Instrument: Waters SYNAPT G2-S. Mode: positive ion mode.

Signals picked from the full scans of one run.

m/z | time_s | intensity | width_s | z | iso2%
230.981 | 579 | 3.9e3 | 7 | - | -
637.002 | 580 | 8.5e3 | 7 | 1 | 19
444.980 | 580 | 8.0e3 | 12 | 1 | 18
829.030 | 580 | 5.0e3 | 6 | 1 | 27
426.002 | 580 | 4.1e3 | 6 | 2 | -
532.999 | 580 | 3.5e3 | 6 | 2 | -
534.001 | 580 | 2.8e3 | 6 | 2 | -
436.987 | 580 | 2.8e3 | 6 | 2 | -
407.029 | 581 | 1.3e5 | 13 | 1 | 14
621.024 | 581 | 5.2e4 | 7 | 1 | 35
389.019 | 581 | 4.6e4 | 12 | 1 | 15
813.051 | 581 | 1.7e4 | 6 | 1 | 39
301.040 | 581 | 1.1e4 | 15 | 1 | 18
371.008 | 581 | 1.0e4 | 13 | 1 | 17
525.011 | 581 | 6.6e3 | 6 | 2 | -
526.011 | 581 | 5.9e3 | 6 | 2 | -
429.499 | 581 | 5.6e3 | 6 | - | -
185.029 | 581 | 5.3e3 | 24 | 1 | 17
239.040 | 581 | 4.7e3 | 12 | 1 | 15
345.030 | 581 | 4.4e3 | 14 | 1 | 19
632.009 | 581 | 4.3e3 | 5 | 2 | -
536.996 | 581 | 4.1e3 | 6 | 2 | -
430.498 | 581 | 3.6e3 | 6 | 1 | -
728.524 | 581 | 3.0e3 | 5 | 2 | -
418.014 | 581 | 3.0e3 | 7 | 2 | -
739.008 | 581 | 2.7e3 | 4 | 2 | -
740.972 | 581 | 2.6e3 | 22 | 1 | 62
719.001 | 581 | 2.5e3 | 18 | 1 | 43
419.012 | 581 | 2.4e3 | 6 | 2 | -
658.973 | 581 | 2.4e3 | 6 | 1 | 41
275.024 | 582 | 6.5e4 | 23 | 1 | 13
428.999 | 582 | 5.0e4 | 7 | 1 | 29
835.021 | 582 | 1.3e4 | 6 | 1 | 76
642.995 | 582 | 1.3e4 | 5 | - | -
124.024 | 582 | 1.0e4 | 28 | - | -
643.995 | 582 | 9.6e3 | 5 | - | -
171.014 | 582 | 9.2e3 | 24 | 1 | 14
644.994 | 582 | 8.3e3 | 5 | 1 | 14
213.024 | 582 | 8.0e3 | 24 | 1 | 4
256.030 | 582 | 7.0e3 | 23 | 1 | -
296.994 | 582 | 6.7e3 | 6 | 1 | 31
526.975 | 582 | 6.5e3 | 24 | 1 | 32
169.035 | 582 | 6.1e3 | 23 | 1 | -
194.030 | 582 | 5.6e3 | 23 | - | -
166.035 | 582 | 5.3e3 | 24 | - | -
150.040 | 582 | 4.1e3 | 22 | 1 | 15
535.995 | 582 | 3.6e3 | 6 | 2 | -
838.021 | 582 | 3.4e3 | 6 | 1 | -
431.999 | 582 | 3.2e3 | 6 | - | -
410.988 | 582 | 3.1e3 | 7 | 1 | 25
322.001 | 582 | 3.0e3 | 7 | - | -
141.040 | 582 | 2.9e3 | 23 | - | -
643.495 | 582 | 2.5e3 | 5 | - | -
644.493 | 582 | 2.4e3 | 5 | 1 | -
489.025 | 582 | 2.3e3 | 5 | 1 | 31
195.014 | 582 | 2.3e3 | 24 | 1 | 21
291.129 | 590 | 2.4e3 | 8 | 1 | -
312.979 | 600 | 7.6e3 | 28 | 1 | 17
523.160 | 604 | 3.3e3 | 13 | 1 | 21
331.135 | 604 | 2.9e3 | 10 | 1 | 14
189.160 | 605 | 3.3e4 | 19 | - | -
130.086 | 605 | 1.3e4 | 19 | - | -
309.165 | 606 | 9.7e4 | 12 | 1 | 2
273.144 | 606 | 2.2e4 | 11 | 1 | 2
225.123 | 607 | 2.1e4 | 10 | 1 | 2
291.154 | 607 | 2.0e4 | 11 | 1 | 3
128.070 | 607 | 4.7e3 | 11 | 1 | -
255.134 | 607 | 2.3e3 | 11 | 1 | -
190.163 | 609 | 3.4e3 | 19 | - | -
684.253 | 610 | 9.9e3 | 8 | 1 | 6
505.174 | 610 | 7.3e3 | 9 | 1 | 7
325.112 | 610 | 6.6e3 | 9 | 1 | 3
689.208 | 610 | 4.0e3 | 8 | 1 | -
487.164 | 610 | 3.7e3 | 9 | 1 | -
705.182 | 610 | 3.2e3 | 8 | 1 | 16
319.160 | 611 | 3.4e3 | 13 | - | -
188.175 | 613 | 5.7e3 | 9 | 1 | -
246.181 | 613 | 5.3e3 | 8 | 1 | -
151.625 | 622 | 1.2e4 | 24 | 2 | -
243.170 | 622 | 2.5e3 | 23 | 1 | -
357.249 | 631 | 8.1e3 | 12 | 1 | 3
130.086 | 632 | 2.9e3 | 15 | 1 | -
175.144 | 635 | 5.4e3 | 13 | - | -
297.144 | 664 | 7.3e4 | 98 | - | -
254.102 | 665 | 2.6e3 | 98 | 1 | -
226.107 | 670 | 2.9e3 | 100 | - | -
206.152 | 672 | 2.5e3 | 17 | 2 | -
305.303 | 676 | 3.0e3 | 137 | - | -
627.199 | 695 | 2.8e3 | 7 | 1 | -
298.147 | 697 | 9.7e3 | 99 | - | -
188.175 | 797 | 2.9e3 | 56 | - | -
297.144 | 830 | 4.7e4 | 21 | 1 | -
758.218 | 839 | 2.3e3 | 16 | - | -
832.239 | 840 | 2.5e3 | 13 | 1 | 71
684.201 | 929 | 2.4e3 | 145 | - | -
225.009 | 1079 | 2.4e3 | 85 | - | -
124.024 | 1098 | 8.3e3 | 153 | - | -
240.987 | 1147 | 2.7e3 | 156 | 1 | 6
